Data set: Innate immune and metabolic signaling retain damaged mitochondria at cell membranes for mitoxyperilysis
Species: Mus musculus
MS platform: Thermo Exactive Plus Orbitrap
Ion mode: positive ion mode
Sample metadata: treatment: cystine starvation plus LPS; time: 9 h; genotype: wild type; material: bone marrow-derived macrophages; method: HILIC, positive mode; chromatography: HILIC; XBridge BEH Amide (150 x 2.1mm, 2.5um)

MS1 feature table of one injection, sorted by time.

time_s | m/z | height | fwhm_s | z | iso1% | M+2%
880 | 411.9818 | 5.6e5 | 14 | - | - | -
880 | 174.9565 | 4.7e5 | 51 | - | - | -
880 | 199.0010 | 3.5e5 | 54 | - | - | -
880 | 364.9698 | 3.3e5 | 14 | - | - | -
880 | 466.9822 | 3.3e5 | 14 | - | - | -
880 | 415.9760 | 3.0e5 | 12 | - | - | -
880 | 409.9846 | 2.2e5 | 12 | - | - | -
880 | 468.9790 | 2.0e5 | 12 | - | - | -
880 | 307.9725 | 1.9e5 | 12 | - | - | -
880 | 519.9854 | 1.9e5 | 12 | - | - | -
882 | 99.5121 | 3.0e5 | 55 | - | - | -
885 | 313.1207 | 1.2e6 | 9 | 1 | 14 | -
885 | 249.1261 | 7.8e5 | 9 | - | - | -
885 | 191.0482 | 3.2e5 | 12 | - | - | -
885 | 174.1123 | 2.3e5 | 9 | - | - | -
887 | 223.9978 | 2.4e6 | 9 | - | - | -
887 | 657.2329 | 2.0e6 | 9 | 1 | 26 | -
887 | 353.1154 | 1.6e6 | 9 | 1 | 16 | -
887 | 259.1467 | 1.6e6 | 9 | - | - | -
887 | 709.0700 | 1.3e6 | 9 | - | - | -
887 | 248.0421 | 1.2e6 | 9 | - | - | -
887 | 144.0654 | 1.2e6 | 12 | - | - | -
887 | 72.0807 | 1.1e6 | 9 | - | - | -
887 | 292.1018 | 1.1e6 | 9 | - | - | -
887 | 126.0549 | 1.0e6 | 9 | - | - | -
887 | 222.0968 | 9.0e5 | 7 | - | - | -
887 | 115.0752 | 7.4e5 | 9 | - | - | -
887 | 168.0653 | 7.2e5 | 12 | - | - | -
887 | 225.9932 | 5.8e5 | 7 | - | - | -
887 | 322.0537 | 5.3e5 | 12 | - | - | -
887 | 267.0204 | 5.2e5 | 7 | - | - | -
887 | 70.0651 | 4.7e5 | 12 | - | - | -
887 | 250.0375 | 4.5e5 | 9 | - | - | -
887 | 116.0705 | 4.5e5 | 9 | - | - | -
887 | 156.1494 | 4.2e5 | 16 | - | - | -
887 | 158.1650 | 4.2e5 | 9 | - | - | -
887 | 90.0630 | 4.0e5 | 9 | - | - | -
887 | 128.0705 | 3.9e5 | 14 | - | - | -
887 | 497.0588 | 3.8e5 | 7 | - | - | -
887 | 157.9745 | 3.7e5 | 51 | - | - | -
887 | 309.1257 | 3.2e5 | 9 | - | - | -
887 | 130.0499 | 2.7e5 | 12 | - | - | -
887 | 127.0388 | 2.7e5 | 7 | - | - | -
887 | 156.9839 | 2.6e5 | 9 | - | - | -
887 | 283.0739 | 2.2e5 | 14 | - | - | -
887 | 139.9878 | 2.1e5 | 35 | - | - | -
887 | 140.0017 | 2.0e5 | 44 | - | - | -
887 | 176.9519 | 1.9e5 | 44 | - | - | -
887 | 339.0461 | 1.8e5 | 9 | - | - | -
889 | 153.0536 | 1.9e6 | 14 | - | - | -
889 | 85.0283 | 5.5e5 | 12 | - | - | -
889 | 96.9217 | 4.5e5 | 24 | - | - | -
889 | 111.0201 | 3.2e5 | 58 | - | - | -
889 | 244.0783 | 2.2e5 | 9 | - | - | -
889 | 158.1537 | 2.1e5 | 12 | - | - | -
892 | 306.0799 | 9.8e5 | 9 | - | - | -
894 | 778.4448 | 1.8e6 | 18 | - | - | -
894 | 552.6045 | 1.3e6 | 18 | - | - | -
894 | 840.3967 | 1.3e6 | 18 | - | - | -
894 | 842.3939 | 1.1e6 | 16 | - | - | -
894 | 838.3997 | 9.9e5 | 18 | - | - | -
894 | 844.3910 | 8.1e5 | 16 | - | - | -
894 | 788.4302 | 7.7e5 | 18 | - | - | -
894 | 836.4026 | 5.9e5 | 16 | - | - | -
894 | 121.9742 | 4.3e5 | 20 | - | - | -
894 | 846.3882 | 3.0e5 | 16 | - | - | -
894 | 848.3845 | 2.0e5 | 14 | - | - | -
894 | 80.9551 | 1.9e5 | 18 | - | - | -
894 | 195.0625 | 1.9e5 | 9 | - | - | -
896 | 898.3562 | 9.0e5 | 18 | - | - | -
896 | 896.3594 | 6.8e5 | 16 | - | - | -
896 | 185.0478 | 4.9e5 | 9 | - | - | -
896 | 132.9870 | 1.9e5 | 16 | - | - | -
898 | 112.1119 | 1.3e6 | 11 | - | - | -
898 | 185.1805 | 5.1e5 | 22 | - | - | -
898 | 718.4899 | 3.5e5 | 14 | - | - | -
898 | 147.1620 | 3.0e5 | 16 | - | - | -
898 | 215.2226 | 2.5e5 | 18 | - | - | -
898 | 84.0806 | 2.4e5 | 23 | - | - | -
898 | 160.1806 | 1.9e5 | 21 | - | - | -
901 | 321.1581 | 6.4e5 | 11 | - | - | -
901 | 168.1469 | 4.0e5 | 14 | - | - | -
901 | 261.1374 | 2.1e5 | 9 | - | - | -
901 | 82.0262 | 1.9e5 | 14 | - | - | -
901 | 204.0799 | 1.8e5 | 9 | - | - | -
903 | 724.4811 | 2.6e6 | 18 | - | - | -
903 | 722.4841 | 2.4e6 | 18 | - | - | -
903 | 262.1052 | 2.2e6 | 14 | - | - | -
903 | 726.4782 | 2.0e6 | 18 | - | - | -
903 | 319.1627 | 1.8e6 | 11 | - | - | -
903 | 720.4870 | 1.4e6 | 18 | - | - | -
903 | 602.5742 | 1.3e6 | 18 | - | - | -
903 | 670.5174 | 1.2e6 | 18 | - | - | -
903 | 612.5583 | 1.1e6 | 18 | - | - | -
903 | 728.4751 | 1.0e6 | 18 | - | - | -
903 | 264.1007 | 7.7e5 | 14 | 1 | 26 | 13
903 | 660.5321 | 7.3e5 | 18 | - | - | -
903 | 259.1420 | 7.2e5 | 11 | - | - | -
903 | 225.2045 | 3.8e5 | 11 | - | - | -
903 | 202.0846 | 3.6e5 | 11 | - | - | -
